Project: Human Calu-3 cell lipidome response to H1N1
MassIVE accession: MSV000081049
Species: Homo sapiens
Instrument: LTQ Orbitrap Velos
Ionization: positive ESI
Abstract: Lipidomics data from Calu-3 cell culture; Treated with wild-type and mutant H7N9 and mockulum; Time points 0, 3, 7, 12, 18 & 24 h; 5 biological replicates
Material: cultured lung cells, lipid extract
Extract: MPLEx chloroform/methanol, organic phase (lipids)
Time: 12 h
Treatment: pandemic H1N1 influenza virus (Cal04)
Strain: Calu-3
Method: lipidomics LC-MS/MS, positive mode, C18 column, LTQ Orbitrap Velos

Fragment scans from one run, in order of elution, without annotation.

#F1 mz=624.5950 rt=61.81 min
mz  RA
177.1959  9
221.0947  16
296.2335  12
347.2461  29
383.2315  29
402.1231  16
427.3617  9
481.5569  11
509.8424  12
529.3958  32
531.8275  10
550.7156  46
565.5293  20
568.3461  19
588.3862  12
606.6648  100
607.5802  13
622.2725  14

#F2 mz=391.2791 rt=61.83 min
mz  RA
167.1837  13
203.0681  4
263.8546  4
293.2852  100
295.3001  6
364.3819  4
377.3798  10

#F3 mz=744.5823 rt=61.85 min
mz  RA
184.0423  100
185.0794  4
222.0100  4
269.7936  6
307.1599  2
461.3159  3
474.3215  13
490.3250  4
504.4720  15
561.6311  7
611.3901  6
666.8638  3
684.6969  3
685.6404  4
714.5878  5
725.8029  2
726.7379  24
728.3381  8

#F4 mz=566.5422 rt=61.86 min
mz  RA
282.2748  100
283.2783  100
284.2626  3
300.2852  31
301.2882  27
310.3057  61
311.3093  72
328.3163  18
329.3195  22
546.9720  2

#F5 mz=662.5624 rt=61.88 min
mz  RA
149.0796  9
265.3097  37
278.9275  9
326.3863  11
341.4162  100
361.4121  16
378.4228  21
380.4502  9
405.2387  11
507.9380  21
564.7745  13
602.4188  12
606.4033  13
607.3343  9
627.6514  26
630.5814  16
644.6587  32
645.6815  92

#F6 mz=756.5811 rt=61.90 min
mz  RA
95.0844  15
97.1000  6
109.0998  10
121.0996  8
123.1152  6
135.1151  6
266.2804  8
273.2538  7
294.3117  9
337.2693  37
339.2847  15
364.2565  18
365.3004  80
367.3157  40
390.2718  7
392.2874  17
393.3314  100
420.3183  6

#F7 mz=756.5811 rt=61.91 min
mz  RA
266.2610  3
337.2307  8
339.3491  3
364.2522  88
365.2892  27
367.3047  8
390.2505  34
392.2814  100
393.3160  33
418.2830  13
420.3182  38
615.5492  4
697.6423  4
738.5952  41

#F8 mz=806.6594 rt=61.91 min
mz  RA
91.0531  9
93.0686  14
95.0843  11
105.0684  10
119.0838  16
133.0991  12
146.9796  10
184.0703  72
203.1762  12
322.3414  15
348.3571  10
361.2685  42
387.2838  100
415.3150  10
420.3167  17
446.3336  19
492.3741  11
806.6709  13

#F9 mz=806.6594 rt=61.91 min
mz  RA
184.0651  41
186.9787  20
250.2412  34
345.2598  33
349.9338  40
420.3766  35
434.8132  23
493.5265  64
600.8185  70
644.7791  65
648.6187  40
687.0929  55
747.5989  100
749.2368  22
778.5715  33
784.5304  58
788.6625  94
797.4126  21

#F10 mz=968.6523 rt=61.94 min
mz  RA
492.7144  22
626.6543  70
628.7410  16
645.1448  29
646.3046  18
827.1075  33
837.6940  21
876.9375  23
878.8538  16
908.4073  20
909.9585  17
922.5420  23
931.0566  20
931.9274  25
949.4185  39
950.3380  54
950.9602  100
953.5414  23

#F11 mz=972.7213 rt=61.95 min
mz  RA
252.2650  21
264.2647  100
282.2750  9
366.3683  2
384.3782  4
618.6090  5
630.6088  19
632.6245  9
648.6187  6

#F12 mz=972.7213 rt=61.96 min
mz  RA
264.2002  4
384.4269  3
618.6838  8
630.6160  100
632.6860  11
648.6606  84
792.6500  4
810.6945  32

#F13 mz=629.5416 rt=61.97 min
mz  RA
121.0995  7
131.0838  7
145.0993  7
159.1146  8
161.1304  6
173.1299  9
175.1458  6
187.1454  7
201.1608  21
203.1765  7
213.1606  6
215.1763  20
295.2381  20
313.2484  100
331.2585  10
387.2843  29
389.2996  6
629.5413  73

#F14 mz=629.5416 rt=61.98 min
mz  RA
201.1609  6
215.1057  9
281.3353  4
287.3300  6
295.2340  19
313.2415  61
331.3038  5
341.3917  4
343.3396  3
345.4012  4
369.3344  9
377.3765  5
387.3401  63
389.3156  91
405.3259  4
537.5651  8
583.6450  4
611.5993  100

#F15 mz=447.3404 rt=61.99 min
mz  RA
135.0864  3
149.0213  100
149.0954  4
221.7514  3
349.3616  29
361.8642  4
379.4406  3
447.3343  42

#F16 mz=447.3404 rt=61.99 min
mz  RA
169.2056  36
195.2017  92
237.1937  53
313.1279  47
321.3651  100

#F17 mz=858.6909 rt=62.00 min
mz  RA
184.0935  100
185.0198  10
464.8434  6
482.5905  11
484.5478  5
576.4177  6
603.7034  6
673.6948  19
675.5565  7
735.8279  6
771.4263  10
786.5198  5
796.8336  5
799.6921  43
800.7496  17
837.7596  6
840.9330  20
841.7410  15

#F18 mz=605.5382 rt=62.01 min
mz  RA
93.0687  25
95.0843  100
96.0875  10
97.1000  43
98.1032  6
107.0841  19
109.0997  62
110.1029  8
111.1152  19
121.0995  47
122.1028  7
123.1151  25
135.1149  40
136.1184  7
137.1304  8
149.1302  16
163.1457  6
265.2490  6

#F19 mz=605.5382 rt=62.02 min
mz  RA
135.0531  4
165.1686  4
177.1024  5
237.2097  4
247.2465  10
248.1409  4
249.2435  13
265.2931  100
266.2529  5
267.2930  17
268.2766  9
321.3433  14
322.3394  4
325.3430  4
341.2572  6
349.3929  6
531.5746  9
549.5673  8

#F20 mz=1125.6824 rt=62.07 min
mz  RA
102.9588  6
211.9122  6
218.9027  6
282.7588  5
324.8411  6
394.2457  6
420.2694  6
484.6564  6
535.8629  5
731.2516  8
787.3181  48
843.3801  100
899.4420  76
955.5048  25
1057.3977  6
1087.6566  7

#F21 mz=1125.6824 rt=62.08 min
mz  RA
744.6007  3
843.4403  8
879.9531  3
899.5569  29
955.5112  83
1011.6932  100
1012.8740  2
1065.1493  2
1067.5942  32
1068.2361  4
1083.5098  2
1107.0138  3
1107.9910  5

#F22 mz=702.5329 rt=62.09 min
mz  RA
93.0687  5
95.0843  17
97.0999  10
107.0841  5
109.0997  10
111.1153  5
121.0995  14
135.1149  15
149.1302  7
163.1461  4
184.0702  5
247.2386  4
265.2485  5
266.2802  28
311.2539  4
313.2695  4
339.2844  100
364.2559  14

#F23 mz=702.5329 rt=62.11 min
mz  RA
339.2888  31
364.2304  100
364.8988  6
390.3047  3
392.3777  3
503.3080  3
684.5460  23
685.5355  5

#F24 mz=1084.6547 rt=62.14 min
mz  RA
296.9367  2
380.0503  4
617.0148  6
677.6122  4
690.7629  2
724.5350  3
731.9250  2
745.6243  8
752.9849  4
829.0199  4
976.6948  3
1011.7429  40
1026.1161  3
1049.9893  2
1067.7374  100
1068.8773  5
1076.3315  7

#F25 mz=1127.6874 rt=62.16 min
mz  RA
713.3549  3
846.5573  4
900.9924  12
901.7374  16
955.8042  7
956.6185  24
957.7117  73
959.7030  4
1012.0887  28
1013.5627  100
1014.4698  4
1053.9633  6
1067.6859  29
1068.6932  15
1069.7255  53
1070.4943  4
1084.6943  3
1110.0258  9

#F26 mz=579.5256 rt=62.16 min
mz  RA
95.0843  32
97.0999  23
109.0997  24
111.1154  10
121.0995  13
123.1152  10
135.1148  11
266.2803  100
267.2836  41
284.2909  11
296.2903  17
310.3058  16
312.3214  26
313.3251  12
337.2669  6
560.5677  18
561.5716  25
579.5228  19

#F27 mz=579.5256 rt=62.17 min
mz  RA
139.0303  29
169.0797  17
178.1692  25
183.0449  22
184.9190  17
247.2780  17
265.2784  62
266.2606  11
282.2770  14
323.2605  24
407.1994  12
425.2711  11
436.3813  18
537.3301  55
549.4792  100
550.3846  16
551.4622  18
568.1691  12

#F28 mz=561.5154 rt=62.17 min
mz  RA
93.0684  13
95.0843  92
97.0999  100
107.0838  18
109.0997  79
111.1152  47
121.0993  35
123.1150  53
133.0992  13
135.1147  32
137.1304  18
149.1301  19
163.1455  17
245.2229  22
263.2327  56
266.2803  18
312.3213  24
561.5180  74

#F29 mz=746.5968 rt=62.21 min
mz  RA
183.9805  100
184.9010  14
202.9241  2
226.2718  4
489.4298  4
563.8434  11
605.5897  4
657.2565  2

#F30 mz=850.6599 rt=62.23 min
mz  RA
184.0166  100
185.0556  3
367.3203  4
481.1667  3
493.4927  4
536.5384  10
575.6261  5
611.4279  3
666.7138  5
667.6178  8
709.7397  5
762.8922  3
791.6030  13
814.5416  3
832.6476  4
833.6029  3

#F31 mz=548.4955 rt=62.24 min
mz  RA
103.9479  3
107.0477  100
149.0575  57
163.1091  10
167.0676  5
173.8673  3
173.9174  3
177.9604  3
282.7581  3
305.1335  4
306.1371  9
380.0735  3
392.9283  3
412.9234  3
428.9872  3
475.4244  3
531.4657  4
548.4894  5

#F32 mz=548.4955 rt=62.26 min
mz  RA
184.1411  23
210.2052  5
281.2263  8
490.3284  6
505.7719  19
524.9692  15
530.5051  100
531.3395  45
543.9793  14

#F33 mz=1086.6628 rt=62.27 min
mz  RA
388.0777  3
498.4195  13
635.7745  3
639.8456  4
676.4058  3
770.8875  2
793.7124  3
892.4795  3
999.7368  5
1004.6504  3
1011.9968  3
1013.5262  15
1014.4286  5
1026.6857  8
1027.6455  5
1044.8995  3
1069.6262  100
1077.3121  5

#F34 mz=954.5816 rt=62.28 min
mz  RA
492.4174  64
533.4371  65
612.6995  35
614.8109  49
630.9089  100
770.4790  39
796.6667  50
822.6954  45
838.7125  52
869.3842  50
872.7939  53
880.5715  60
894.8676  54
895.7571  67
899.5544  64
935.8590  64
936.7356  71
937.6782  57

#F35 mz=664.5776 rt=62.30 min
mz  RA
309.2359  22
311.3503  16
551.6154  5
552.4179  12
607.5980  14
608.5202  100
609.2924  5
629.5781  3
646.5219  6
647.5612  5

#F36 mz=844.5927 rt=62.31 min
mz  RA
184.0544  4
441.2187  2
490.5146  3
492.3831  4
506.6055  7
540.3156  3
639.4849  2
641.6210  2
731.2910  8
732.3792  23
785.6998  32
787.4073  15
788.3630  100
789.2971  12
807.8867  2
826.7637  5

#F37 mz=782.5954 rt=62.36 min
mz  RA
91.0531  9
93.0687  19
95.0844  42
97.1000  9
105.0683  7
107.0842  12
109.0998  26
121.0995  15
135.1150  15
146.9797  59
184.0707  100
294.3118  42
363.2802  7
391.3154  63
392.2873  16
393.3309  11
577.5097  10
599.4866  6

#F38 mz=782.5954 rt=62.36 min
mz  RA
183.9620  4
364.3967  2
390.3182  12
391.3109  21
392.2703  41
393.3842  4
418.3326  2
420.3998  10
446.4227  3
577.6654  3
599.6925  12
602.6523  3
641.6686  9
723.5565  100
739.7572  3
764.6176  16

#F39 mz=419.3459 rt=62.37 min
mz  RA
107.0680  59
149.0186  57
166.9983  100
175.0512  5
299.1958  2
327.2961  3
401.4545  4

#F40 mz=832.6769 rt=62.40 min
mz  RA
183.9796  24
359.3896  46
442.5260  29
445.1062  9
474.4747  17
483.3614  27
492.5201  26
576.5696  26
577.6835  55
594.6083  33
714.8466  8
719.3075  17
773.6613  100
774.9622  58
783.3596  12
789.7019  17
798.7944  34
802.8074  27

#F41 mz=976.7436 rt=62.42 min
mz  RA
632.6957  4
633.7050  11
634.6958  17
652.7991  3
794.7389  2
796.8624  3
958.7617  100
959.5641  3

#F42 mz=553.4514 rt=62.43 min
mz  RA
123.0979  9
189.9988  4
311.8315  12
496.3254  38
497.3123  100
509.0221  19
535.4345  11
538.2307  11

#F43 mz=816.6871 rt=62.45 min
mz  RA
183.9831  100
185.0082  10
757.6860  4
798.8042  11

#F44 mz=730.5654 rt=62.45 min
mz  RA
95.0843  6
97.0999  4
109.0998  5
111.1152  2
121.0995  5
135.1150  4
149.1301  3
184.0707  6
247.2384  2
265.2487  4
266.2803  2
294.3115  9
339.2845  100
364.2556  4
367.3155  25
392.2869  15

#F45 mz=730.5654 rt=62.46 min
mz  RA
339.2999  21
364.2794  20
367.3271  6
392.3231  100
589.6923  2
712.6244  16

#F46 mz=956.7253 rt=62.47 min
mz  RA
252.2654  16
264.2650  100
265.2689  2
282.2753  15
368.3839  3
616.6303  4

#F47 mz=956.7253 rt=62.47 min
mz  RA
264.2325  51
368.4029  3
602.6709  7
614.6611  99
615.3660  4
616.6829  18
632.6497  100
633.4019  4
794.7145  10

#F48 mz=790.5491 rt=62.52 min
mz  RA
184.1017  96
185.0268  22
294.2910  17
348.3929  16
349.3710  12
405.2182  11
605.8464  12
606.6920  100
650.6287  17
666.9962  21
667.8429  16
669.3076  12
699.2278  14
723.3999  22
731.7560  27
761.5656  21
763.4741  16
773.6411  16

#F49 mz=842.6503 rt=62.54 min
mz  RA
183.9572  100
265.0779  6
301.1713  5
443.3036  4
515.3271  13
532.3501  8
550.4480  5
559.6171  6
571.6249  4
603.7004  5
659.5571  4
753.6447  6
755.7238  4
783.6191  6
811.4229  4
815.3641  12
823.8131  9
824.7247  12

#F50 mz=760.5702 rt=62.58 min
mz  RA
183.9800  100
185.8775  2
493.3614  2
497.0276  4
577.5235  6
636.4802  4
663.0300  2
684.6063  3
703.7538  2
723.8824  3
725.6490  2
735.2384  5
743.6943  5

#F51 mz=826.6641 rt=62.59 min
mz  RA
183.9662  100
185.0601  8
545.5707  3
574.2998  3
674.4075  2
685.6937  35
728.8007  3
766.7506  2
767.6536  8
783.8656  7
796.6108  4
808.6205  3
817.0938  3
818.2605  2

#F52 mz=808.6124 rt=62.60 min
mz  RA
95.0845  15
107.0840  5
109.0999  8
121.0993  11
146.9796  45
184.0706  81
264.2647  7
294.3110  13
363.2841  38
391.3139  12
392.2861  19
417.3307  100
419.3450  8
446.3343  10
603.5145  8
625.5031  22
749.5385  11
808.6234  6

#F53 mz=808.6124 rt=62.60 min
mz  RA
183.9781  10
264.3171  11
279.3271  14
329.2097  6
363.3444  8
392.3503  23
417.3970  14
460.4604  8
580.5999  9
600.5784  25
625.6141  30
627.9590  54
628.6730  71
630.7966  20
646.7904  29
685.4725  10
749.5636  100
790.5957  14

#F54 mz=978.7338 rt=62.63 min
mz  RA
374.1884  17
402.3477  7
627.7053  12
634.8452  7
636.6720  8
669.4821  9
696.1212  10
697.6619  9
725.6538  34
796.7301  100
798.7849  8
855.5311  16
876.5231  7
918.7639  8
943.8615  9
958.8488  8
959.9467  34
960.8481  63

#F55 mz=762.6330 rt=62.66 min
mz  RA
184.0096  80
185.0916  13
317.3806  3
407.2229  4
464.3119  4
487.4337  7
492.4127  5
506.3365  4
593.6288  4
617.6053  19
638.9163  7
639.6793  26
705.1492  4
720.5682  4
727.9023  5
744.6248  5
745.7695  5
762.6243  100

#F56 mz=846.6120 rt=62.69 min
mz  RA
95.0844  4
109.0997  3
119.0840  4
120.9645  29
121.0995  3
124.9982  6
146.9797  50
164.0060  25
184.0706  100
185.0743  8
186.0749  5
397.3623  8
463.2161  3
641.5786  3
663.5591  11
683.5878  6
705.5688  23
787.5512  7

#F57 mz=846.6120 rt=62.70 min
mz  RA
653.5227  2
663.6453  2
705.6295  20
723.6266  3
787.6190  100
788.7712  4
803.6517  15
804.5010  3
837.0767  2

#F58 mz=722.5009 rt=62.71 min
mz  RA
184.0254  100
184.9933  15
186.0598  7
364.2227  2
598.6482  2
679.7760  4
704.6018  6
705.5861  27

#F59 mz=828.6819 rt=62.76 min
mz  RA
184.0541  100
185.0230  9
186.1006  12
489.3399  5
503.0305  4
548.4491  9
575.6405  9
576.4543  4
591.7179  6
600.3770  4
643.6149  5
687.6743  44
705.6503  4
785.5391  21
786.6189  5
799.6517  11
810.8385  10
811.6323  6

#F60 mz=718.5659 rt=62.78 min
mz  RA
184.0147  100
478.3601  3
577.5145  20
700.7830  3
701.6776  3

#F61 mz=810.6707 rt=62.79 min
mz  RA
184.0706  5
252.2651  19
264.2647  100
282.2751  9
384.3781  3
618.6099  4
630.6090  14
632.6249  6
648.6191  4

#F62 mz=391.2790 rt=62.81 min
mz  RA
105.0926  10
117.0749  12
125.0641  9
133.1197  17
148.9947  100
167.0221  10
195.1392  30
261.1390  18
279.1648  73
280.8368  15
293.2874  37
307.3374  11
311.2831  9
317.2494  29
347.3020  11
373.2582  43
374.3431  20
375.2015  9

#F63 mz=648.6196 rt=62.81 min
mz  RA
95.0843  4
109.0998  2
121.0995  4
135.1149  3
252.2651  28
264.2647  100
280.2595  10
282.2750  25
298.2695  4
300.2859  2
384.3779  2
630.6085  10
648.6189  10

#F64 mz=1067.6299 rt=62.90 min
mz  RA
112.1144  3
197.0679  3
264.9915  3
282.1007  3
352.1431  3
390.0278  12
557.9908  3
576.4680  3
649.5904  3
739.2029  3
755.9946  3
787.3207  22
843.3818  98
876.4857  3
899.4430  100
955.5056  92
1011.5624  19
1062.9849  3

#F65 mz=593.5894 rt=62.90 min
mz  RA
309.3222  23
310.3058  100
327.3322  33

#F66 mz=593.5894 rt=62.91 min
mz  RA
309.3088  100
310.3544  15
328.3549  4
398.9237  2
575.6170  5
576.6579  4

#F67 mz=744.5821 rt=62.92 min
mz  RA
183.9792  100
355.2388  2
378.4037  3
406.2899  6
480.5282  3
503.3673  3
504.4902  7
603.6351  8
682.4686  3
683.5254  5
684.5479  30
685.4948  15
725.7515  7
726.6566  5

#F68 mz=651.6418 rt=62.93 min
mz  RA
265.2052  2
266.2673  2
267.1978  3
385.3135  3
387.3806  3
591.4445  4
593.5718  41
595.1829  4
620.3676  3
621.5983  12
631.7432  3
633.6780  100
634.4299  3

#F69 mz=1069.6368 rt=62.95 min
mz  RA
286.2740  8
390.0285  17
508.4953  7
632.9226  7
663.5036  7
701.5497  7
789.3270  12
794.7138  7
807.3182  7
843.3600  10
844.3849  41
845.3862  75
900.4485  44
901.4508  92
956.5062  25
957.5120  100
1012.4824  7
1013.5796  23

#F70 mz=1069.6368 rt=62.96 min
mz  RA
956.5110  4
957.5553  15
1012.6144  14
1013.6030  100
1014.4342  4

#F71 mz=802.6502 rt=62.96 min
mz  RA
184.0154  100
185.0622  19
186.0394  11
483.4691  3
496.7062  2
537.4666  2
548.5115  3
633.7523  3
661.7448  12
678.5652  3
685.1383  3
705.0696  2
759.6299  8
770.2728  4
784.8752  3
798.8811  2

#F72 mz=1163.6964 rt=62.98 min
mz  RA
616.5594  27
658.7697  41
707.3707  24
771.9359  32
797.8239  65
810.4507  31
842.0482  27
848.9825  37
877.4506  22
917.9844  24
919.2505  27
982.0098  22
995.9646  24
1077.9897  21
1145.3768  30
1146.1121  100
1146.8334  46
1147.6283  33

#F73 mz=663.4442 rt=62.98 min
mz  RA
383.1357  13
439.1970  51
495.2590  100
551.3200  14

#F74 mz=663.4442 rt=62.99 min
mz  RA
551.3765  14
607.4422  100
